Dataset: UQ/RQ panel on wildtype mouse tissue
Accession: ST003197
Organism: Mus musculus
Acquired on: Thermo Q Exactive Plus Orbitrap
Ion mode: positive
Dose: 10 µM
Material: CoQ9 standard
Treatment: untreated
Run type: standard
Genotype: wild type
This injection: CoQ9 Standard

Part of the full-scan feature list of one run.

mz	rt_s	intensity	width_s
815.6	427	8.1e3	14
668.6	428	3.0e4	7
638.6	428	2.3e4	10
646.8	428	1.3e4	7
751.5	428	1.2e4	20
773.6	428	1.2e4	17
645.5	428	1.2e4	18
682.8	428	1.0e4	10
700.5	428	9.4e3	17
750.7	428	8.5e3	6
752.5	428	2.2e4	58
787.6	428	1.2e4	25
777.6	428	1.1e4	80
641.6	428	9.1e3	4
780.6	428	8.2e3	11
694.5	428	7.3e3	15
610.6	429	1.4e4	10
698.8	429	1.3e4	9
606.4	429	9.8e3	8
697.6	429	9.5e3	3
684.4	429	9.3e3	24
816.7	429	8.6e3	12
831.6	429	7.3e3	7
613.6	431	1.5e4	17
601.5	431	9.1e3	7
611.3	431	8.2e3	28
661.5	431	1.3e4	30
657.5	431	9.9e3	10
900.7	431	8.3e3	33
774.6	432	1.4e4	15
697.6	432	1.1e4	2
698.8	432	1.1e4	4
771.6	432	9.6e3	2
682.8	432	9.5e3	4
638.6	433	2.2e4	16
943.7	433	1.6e4	22
857.7	433	1.3e4	14
817.5	433	7.9e3	7
961.7	433	7.8e3	10
717.5	433	7.1e3	5
643.5	434	8.5e3	16
696.6	434	2.3e4	4
730.6	434	1.1e4	31
657.5	434	1.1e4	5
610.6	435	1.6e4	6
646.8	435	1.5e4	6
814.6	435	1.1e4	57
627.7	436	1.5e4	7
838.6	436	1.0e4	50
601.5	436	9.3e3	10
639.6	436	1.0e4	18
667.6	436	9.9e3	19
946.7	436	8.8e3	9
800.6	436	8.5e3	18
794.6	436	7.3e3	12
812.6	436	7.2e3	9
957.7	436	7.0e3	9
646.8	437	1.4e4	5
782.7	437	9.8e3	4
714.7	437	1.2e4	6
849.6	437	7.1e3	15
750.5	438	1.5e4	18
682.8	438	1.1e4	6
829.6	438	9.8e3	12
781.6	439	7.8e3	14
668.6	439	3.0e4	7
626.7	439	2.4e4	10
659.5	439	1.1e4	7
757.5	439	9.6e3	7
955.7	439	8.1e3	12
696.7	440	2.2e4	6
610.6	440	1.5e4	6
700.6	440	7.4e3	19
628.5	440	2.6e4	14
613.6	440	1.3e4	5
657.5	440	1.2e4	4
758.6	441	9.3e3	48
969.7	441	8.6e3	9
698.6	441	8.0e3	6
656.5	441	7.3e3	10
857.7	442	1.6e4	6
730.6	442	1.3e4	32
834.7	442	7.1e3	7
662.7	442	1.3e4	14
682.8	442	1.0e4	4
795.6	442	9.6e3	33
601.5	442	7.5e3	15
613.6	443	1.4e4	4
780.6	443	8.6e3	15
961.7	444	9.4e3	12
610.2	444	7.6e3	12
643.5	444	7.5e3	3
646.8	444	1.6e4	4
688.6	444	1.5e4	4
773.6	444	1.1e4	5
717.5	444	9.7e3	24
698.8	445	1.4e4	11
845.6	445	1.1e4	7
682.8	445	9.3e3	6
798.7	445	8.0e3	15
771.5	445	7.9e3	18
849.6	445	7.7e3	9
604.6	445	1.3e4	7
744.6	446	9.6e3	42
700.6	446	7.9e3	15
696.6	447	2.1e4	2
782.7	447	1.0e4	9
656.5	447	8.0e3	7
641.6	447	7.2e3	6
610.2	448	7.5e3	17
873.7	448	7.8e3	9
804.6	448	7.6e3	6
645.5	449	1.2e4	12
643.5	449	7.1e3	9
612.6	450	3.0e4	5
610.6	450	1.6e4	9
682.8	450	9.4e3	4
657.5	450	1.0e4	4
782.7	450	7.4e3	7
628.5	451	2.1e4	9
771.6	451	8.5e3	14
815.6	452	8.3e3	19
854.6	452	7.4e3	6
840.7	452	1.1e4	40
851.6	452	9.2e3	32
684.4	452	7.7e3	23
755.6	452	7.6e3	23
784.6	452	7.4e3	27
638.6	453	2.6e4	10
610.6	453	1.8e4	4
857.6	453	1.3e4	5
698.8	453	1.1e4	7
641.6	453	8.9e3	6
621.4	453	2.7e4	39
696.7	453	2.4e4	7
646.8	453	1.3e4	14
716.7	453	8.3e3	48
656.5	455	1.2e4	6
689.5	455	1.2e4	36
682.8	455	7.9e3	7
846.6	455	7.5e3	31
697.7	455	1.0e4	20
698.8	455	9.0e3	4
628.5	456	2.5e4	4
774.6	456	1.3e4	15
659.5	456	1.2e4	18
782.7	456	1.0e4	6
804.6	456	7.3e3	11
684.5	456	7.3e3	5
617.5	456	1.2e4	2
943.7	456	1.2e4	4
763.5	456	8.9e3	18
614.8	457	1.6e4	30
661.5	457	1.2e4	12
682.8	457	9.6e3	12
836.6	457	8.7e3	71
959.7	457	8.2e3	4
961.7	457	7.5e3	2
638.6	458	2.5e4	4
857.6	458	1.3e4	5
829.6	458	9.1e3	7
696.7	459	2.9e4	6
628.5	460	2.1e4	6
787.6	460	1.3e4	9
771.6	461	9.0e3	14
782.7	461	9.0e3	4
829.6	461	8.7e3	3
698.8	461	9.1e3	4
645.5	462	9.8e3	10
694.5	462	7.4e3	33
857.7	463	1.6e4	10
646.8	463	1.4e4	7
657.5	463	1.2e4	7
731.6	463	1.0e4	6
854.6	463	9.3e3	10
611.4	463	8.8e3	22
812.6	463	8.1e3	12
650.6	463	7.7e3	4
613.6	463	1.5e4	7
704.5	463	1.1e4	80
692.5	463	9.0e3	70
970.7	463	7.5e3	18
696.6	464	2.9e4	6
638.6	464	2.6e4	6
667.6	464	1.0e4	23
750.8	464	8.7e3	14
744.6	464	7.0e3	12
730.6	464	1.2e4	15
770.6	464	1.1e4	40
817.5	464	9.2e3	40
851.6	464	8.8e3	4
815.6	464	7.9e3	10
657.5	465	1.0e4	4
780.6	465	9.2e3	15
900.7	465	8.5e3	10
847.6	465	7.6e3	12
600.6	466	1.4e4	3
700.5	466	1.0e4	9
719.5	466	7.1e3	38
696.7	468	2.6e4	6
